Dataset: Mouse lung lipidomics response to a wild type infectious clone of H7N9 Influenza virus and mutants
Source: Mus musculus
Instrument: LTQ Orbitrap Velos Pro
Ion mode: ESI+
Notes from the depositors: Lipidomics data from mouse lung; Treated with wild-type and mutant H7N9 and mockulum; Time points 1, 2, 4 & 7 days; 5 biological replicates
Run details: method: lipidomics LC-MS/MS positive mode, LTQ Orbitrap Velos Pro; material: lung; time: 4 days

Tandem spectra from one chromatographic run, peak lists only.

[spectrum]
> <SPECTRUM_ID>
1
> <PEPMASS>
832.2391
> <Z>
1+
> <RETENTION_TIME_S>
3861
│ m/z │ Abund │
│ 149.0450 │ 92 │
│ 221.0844 │ 86 │
│ 225.0430 │ 49 │
│ 239.0950 │ 40 │
│ 281.0514 │ 77 │
│ 285.0098 │ 89 │
│ 299.0620 │ 95 │
│ 341.0182 │ 34 │
│ 355.0701 │ 100 │
│ 359.0289 │ 48 │

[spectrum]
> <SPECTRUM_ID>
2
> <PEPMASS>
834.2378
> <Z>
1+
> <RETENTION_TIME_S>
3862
│ m/z │ Abund │
│ 149.0450 │ 63 │
│ 221.0844 │ 61 │
│ 225.0431 │ 30 │
│ 239.0950 │ 27 │
│ 281.0513 │ 42 │
│ 285.0097 │ 35 │
│ 299.0619 │ 61 │
│ 355.0701 │ 100 │
│ 356.0707 │ 50 │
│ 357.0678 │ 68 │

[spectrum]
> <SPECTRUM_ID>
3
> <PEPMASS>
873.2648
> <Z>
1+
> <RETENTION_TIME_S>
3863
│ m/z │ Abund │
│ 184.1190 │ 29 │
│ 387.2498 │ 35 │
│ 599.6359 │ 24 │
│ 690.7109 │ 28 │
│ 785.4777 │ 26 │
│ 813.6948 │ 100 │
│ 814.6544 │ 54 │
│ 827.5945 │ 24 │
│ 854.6530 │ 38 │
│ 855.9091 │ 41 │

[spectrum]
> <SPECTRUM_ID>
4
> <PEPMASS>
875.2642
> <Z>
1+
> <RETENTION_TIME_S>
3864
│ m/z │ Abund │
│ 184.1884 │ 14 │
│ 727.7433 │ 13 │
│ 733.8340 │ 65 │
│ 734.7957 │ 67 │
│ 787.6661 │ 12 │
│ 811.7159 │ 17 │
│ 831.7147 │ 100 │
│ 832.7219 │ 52 │
│ 856.7380 │ 17 │
│ 857.7460 │ 21 │

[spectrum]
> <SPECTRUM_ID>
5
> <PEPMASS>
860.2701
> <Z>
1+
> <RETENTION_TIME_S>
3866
│ m/z │ Abund │
│ 355.0570 │ 100 │
│ 577.1616 │ 18 │
│ 674.6389 │ 22 │
│ 675.5914 │ 24 │
│ 772.4652 │ 31 │
│ 773.6046 │ 19 │
│ 801.6644 │ 67 │
│ 815.0522 │ 20 │
│ 841.8475 │ 39 │
│ 851.4436 │ 23 │

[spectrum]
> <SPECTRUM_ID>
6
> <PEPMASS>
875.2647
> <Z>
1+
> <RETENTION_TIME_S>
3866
│ m/z │ Abund │
│ 183.9103 │ 25 │
│ 237.1475 │ 22 │
│ 445.4385 │ 32 │
│ 603.6123 │ 22 │
│ 735.7540 │ 22 │
│ 736.6859 │ 82 │
│ 817.7924 │ 29 │
│ 834.7917 │ 22 │
│ 842.0833 │ 56 │
│ 859.6104 │ 100 │

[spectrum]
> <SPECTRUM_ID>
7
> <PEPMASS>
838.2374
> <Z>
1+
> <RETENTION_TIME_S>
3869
│ m/z │ Abund │
│ 146.9818 │ 40 │
│ 149.0448 │ 18 │
│ 184.0732 │ 21 │
│ 283.0485 │ 15 │
│ 301.0593 │ 18 │
│ 357.0678 │ 34 │
│ 358.0681 │ 23 │
│ 359.0656 │ 19 │
│ 654.6130 │ 100 │
│ 778.6053 │ 35 │

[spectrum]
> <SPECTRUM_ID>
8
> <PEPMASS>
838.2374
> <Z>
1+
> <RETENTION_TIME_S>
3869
│ m/z │ Abund │
│ 282.9972 │ 18 │
│ 355.0679 │ 20 │
│ 356.0492 │ 30 │
│ 357.0492 │ 72 │
│ 358.0481 │ 50 │
│ 359.0427 │ 47 │
│ 360.0395 │ 15 │
│ 507.1003 │ 12 │
│ 778.6342 │ 100 │
│ 779.6064 │ 58 │

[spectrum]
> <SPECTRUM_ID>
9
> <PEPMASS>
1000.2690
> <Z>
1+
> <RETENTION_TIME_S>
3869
│ m/z │ Abund │
│ 163.0599 │ 5 │
│ 219.2554 │ 3 │
│ 237.0792 │ 100 │
│ 238.0796 │ 44 │
│ 239.0758 │ 44 │
│ 240.0752 │ 5 │
│ 373.9353 │ 3 │
│ 438.2533 │ 3 │
│ 576.6799 │ 4 │
│ 650.6133 │ 4 │

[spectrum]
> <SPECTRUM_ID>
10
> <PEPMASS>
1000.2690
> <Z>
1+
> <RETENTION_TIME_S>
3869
│ m/z │ Abund │
│ 237.0023 │ 100 │
│ 237.9659 │ 46 │
│ 238.9736 │ 57 │
│ 240.0125 │ 14 │
│ 282.1053 │ 8 │
│ 311.0534 │ 11 │
│ 313.0630 │ 11 │
│ 355.0008 │ 9 │
│ 357.0583 │ 11 │
│ 431.2148 │ 11 │

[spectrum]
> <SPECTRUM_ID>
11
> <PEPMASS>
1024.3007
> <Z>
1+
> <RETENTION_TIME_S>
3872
│ m/z │ Abund │
│ 429.3131 │ 41 │
│ 620.1610 │ 43 │
│ 647.7036 │ 60 │
│ 756.5730 │ 47 │
│ 782.6152 │ 41 │
│ 835.8180 │ 43 │
│ 937.3810 │ 62 │
│ 947.3740 │ 73 │
│ 1005.9716 │ 100 │
│ 1006.9719 │ 48 │

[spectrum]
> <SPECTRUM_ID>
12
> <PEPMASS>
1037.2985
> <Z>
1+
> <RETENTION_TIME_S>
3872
│ m/z │ Abund │
│ 461.7879 │ 53 │
│ 521.5402 │ 41 │
│ 724.7046 │ 33 │
│ 753.6608 │ 32 │
│ 961.0757 │ 36 │
│ 992.9587 │ 35 │
│ 994.0699 │ 39 │
│ 1019.0333 │ 100 │
│ 1020.1873 │ 75 │
│ 1020.9702 │ 32 │

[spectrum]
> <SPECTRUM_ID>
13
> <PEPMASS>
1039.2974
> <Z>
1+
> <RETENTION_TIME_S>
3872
│ m/z │ Abund │
│ 430.1435 │ 47 │
│ 442.4735 │ 49 │
│ 654.6538 │ 47 │
│ 788.2258 │ 54 │
│ 809.6606 │ 37 │
│ 835.8434 │ 100 │
│ 966.0443 │ 39 │
│ 978.3678 │ 71 │
│ 1021.0570 │ 97 │
│ 1021.8959 │ 78 │

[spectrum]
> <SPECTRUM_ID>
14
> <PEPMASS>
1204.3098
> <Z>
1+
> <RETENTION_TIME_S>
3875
│ m/z │ Abund │
│ 341.0700 │ 41 │
│ 342.0890 │ 50 │
│ 355.0690 │ 90 │
│ 356.0862 │ 89 │
│ 371.1226 │ 100 │
│ 372.0144 │ 47 │
│ 429.0685 │ 41 │
│ 429.9510 │ 40 │
│ 445.0895 │ 78 │
│ 1187.2291 │ 51 │

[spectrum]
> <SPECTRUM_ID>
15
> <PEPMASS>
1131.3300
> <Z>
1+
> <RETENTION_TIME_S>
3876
│ m/z │ Abund │
│ 281.1015 │ 48 │
│ 341.0254 │ 57 │
│ 355.0260 │ 100 │
│ 356.1061 │ 51 │
│ 371.0786 │ 85 │
│ 372.0858 │ 53 │
│ 429.0969 │ 60 │
│ 445.0577 │ 85 │
│ 446.1187 │ 44 │
│ 447.2192 │ 44 │

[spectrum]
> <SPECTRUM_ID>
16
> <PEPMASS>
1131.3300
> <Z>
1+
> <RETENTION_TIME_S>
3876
│ m/z │ Abund │
│ 280.9909 │ 42 │
│ 341.0044 │ 70 │
│ 355.0316 │ 99 │
│ 356.0160 │ 52 │
│ 371.0987 │ 59 │
│ 372.1044 │ 46 │
│ 429.1765 │ 88 │
│ 430.1185 │ 47 │
│ 445.0933 │ 100 │
│ 446.1622 │ 39 │

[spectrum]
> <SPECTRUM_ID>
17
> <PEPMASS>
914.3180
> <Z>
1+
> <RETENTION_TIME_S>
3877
│ m/z │ Abund │
│ 615.5925 │ 9 │
│ 731.6774 │ 16 │
│ 851.8101 │ 9 │
│ 853.7513 │ 15 │
│ 854.7606 │ 21 │
│ 855.6711 │ 100 │
│ 868.6576 │ 11 │
│ 869.7764 │ 8 │
│ 895.8248 │ 41 │
│ 896.7706 │ 31 │

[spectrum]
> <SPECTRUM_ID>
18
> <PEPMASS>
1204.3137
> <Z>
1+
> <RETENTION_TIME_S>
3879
│ m/z │ Abund │
│ 267.0356 │ 18 │
│ 281.0862 │ 27 │
│ 325.0786 │ 22 │
│ 341.1033 │ 40 │
│ 355.0803 │ 73 │
│ 371.1465 │ 41 │
│ 429.1172 │ 63 │
│ 445.2429 │ 100 │
│ 503.2796 │ 30 │
│ 519.0793 │ 20 │

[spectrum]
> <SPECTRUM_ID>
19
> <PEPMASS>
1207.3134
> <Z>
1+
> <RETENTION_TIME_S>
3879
│ m/z │ Abund │
│ 343.0121 │ 57 │
│ 355.0150 │ 51 │
│ 356.0754 │ 59 │
│ 371.0920 │ 71 │
│ 372.1357 │ 66 │
│ 373.1427 │ 100 │
│ 374.0386 │ 46 │
│ 429.0445 │ 55 │
│ 445.1608 │ 54 │
│ 446.2519 │ 79 │

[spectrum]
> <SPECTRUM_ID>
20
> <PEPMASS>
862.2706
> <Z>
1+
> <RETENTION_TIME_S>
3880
│ m/z │ Abund │
│ 184.0877 │ 13 │
│ 429.3326 │ 12 │
│ 654.6223 │ 13 │
│ 655.6890 │ 12 │
│ 677.7371 │ 29 │
│ 679.6757 │ 14 │
│ 775.5702 │ 25 │
│ 802.6771 │ 100 │
│ 803.6829 │ 79 │
│ 844.2968 │ 38 │

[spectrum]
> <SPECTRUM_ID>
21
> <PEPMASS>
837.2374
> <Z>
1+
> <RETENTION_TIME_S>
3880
│ m/z │ Abund │
│ 146.9818 │ 20 │
│ 149.0447 │ 22 │
│ 184.0730 │ 19 │
│ 221.0847 │ 17 │
│ 357.0678 │ 38 │
│ 358.0686 │ 25 │
│ 653.6036 │ 100 │
│ 654.6127 │ 56 │
│ 777.5950 │ 33 │
│ 778.6052 │ 22 │

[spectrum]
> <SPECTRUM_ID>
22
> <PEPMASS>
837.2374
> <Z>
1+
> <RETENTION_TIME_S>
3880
│ m/z │ Abund │
│ 283.0963 │ 7 │
│ 355.0597 │ 13 │
│ 356.0441 │ 19 │
│ 357.0587 │ 34 │
│ 358.0415 │ 25 │
│ 359.0283 │ 11 │
│ 651.6090 │ 8 │
│ 652.5955 │ 14 │
│ 777.6453 │ 100 │
│ 778.6313 │ 71 │

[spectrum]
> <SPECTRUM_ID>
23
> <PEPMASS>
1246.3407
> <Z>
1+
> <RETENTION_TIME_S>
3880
│ m/z │ Abund │
│ 662.9653 │ 100 │
│ 809.8041 │ 84 │
│ 858.1416 │ 70 │
│ 907.2347 │ 99 │
│ 980.9213 │ 83 │
│ 1045.5721 │ 77 │
│ 1135.5679 │ 69 │
│ 1146.3309 │ 83 │
│ 1200.0721 │ 88 │
│ 1228.1193 │ 82 │

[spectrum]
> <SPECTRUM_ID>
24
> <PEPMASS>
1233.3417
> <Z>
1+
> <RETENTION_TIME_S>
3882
│ m/z │ Abund │
│ 341.1032 │ 38 │
│ 355.1454 │ 29 │
│ 429.2061 │ 34 │
│ 445.1710 │ 23 │
│ 520.3280 │ 23 │
│ 1070.8499 │ 32 │
│ 1165.2695 │ 15 │
│ 1174.6523 │ 16 │
│ 1215.0868 │ 18 │
│ 1233.3334 │ 100 │

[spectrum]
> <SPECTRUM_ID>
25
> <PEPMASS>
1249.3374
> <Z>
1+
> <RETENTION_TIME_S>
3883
│ m/z │ Abund │
│ 355.0499 │ 27 │
│ 595.6097 │ 31 │
│ 838.8890 │ 39 │
│ 849.9248 │ 41 │
│ 961.6698 │ 31 │
│ 1185.0985 │ 41 │
│ 1186.0425 │ 30 │
│ 1186.6581 │ 32 │
│ 1230.9929 │ 100 │
│ 1233.0945 │ 28 │

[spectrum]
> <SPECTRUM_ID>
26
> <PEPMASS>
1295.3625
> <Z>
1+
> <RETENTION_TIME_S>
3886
│ m/z │ Abund │
│ 355.4392 │ 65 │
│ 819.7218 │ 64 │
│ 841.9386 │ 84 │
│ 908.7349 │ 70 │
│ 1079.9330 │ 71 │
│ 1114.6605 │ 92 │
│ 1162.6489 │ 69 │
│ 1211.6443 │ 89 │
│ 1236.2848 │ 100 │
│ 1261.4766 │ 86 │

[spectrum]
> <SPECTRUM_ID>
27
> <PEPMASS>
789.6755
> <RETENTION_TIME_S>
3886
│ m/z │ Abund │
│ 184.0087 │ 100 │
│ 184.9716 │ 13 │
│ 185.9817 │ 3 │
│ 604.6764 │ 7 │
│ 770.8711 │ 3 │
│ 771.7576 │ 11 │

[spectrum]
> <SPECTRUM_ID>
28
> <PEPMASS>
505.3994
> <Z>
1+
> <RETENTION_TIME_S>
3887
│ m/z │ Abund │
│ 221.0851 │ 13 │
│ 281.0408 │ 43 │
│ 282.0101 │ 28 │
│ 283.0168 │ 100 │
│ 343.0857 │ 18 │
│ 417.0934 │ 33 │
│ 460.2744 │ 24 │
│ 487.4420 │ 77 │
│ 488.4465 │ 22 │
│ 489.2060 │ 14 │

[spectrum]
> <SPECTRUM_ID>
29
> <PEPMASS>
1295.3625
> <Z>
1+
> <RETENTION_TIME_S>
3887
│ m/z │ Abund │
│ 535.0280 │ 36 │
│ 722.9324 │ 33 │
│ 785.1748 │ 71 │
│ 812.5581 │ 47 │
│ 1188.3605 │ 41 │
│ 1192.2787 │ 36 │
│ 1251.2941 │ 39 │
│ 1260.3163 │ 73 │
│ 1263.8666 │ 39 │
│ 1278.0696 │ 100 │

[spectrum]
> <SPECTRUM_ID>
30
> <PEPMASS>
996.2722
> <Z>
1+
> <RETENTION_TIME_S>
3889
│ m/z │ Abund │
│ 237.0801 │ 100 │
│ 281.0161 │ 7 │
│ 311.1023 │ 19 │
│ 355.1268 │ 10 │
│ 371.1035 │ 10 │
│ 385.1054 │ 8 │
│ 429.0479 │ 12 │
│ 503.1197 │ 8 │
│ 533.2683 │ 7 │
│ 607.2291 │ 9 │
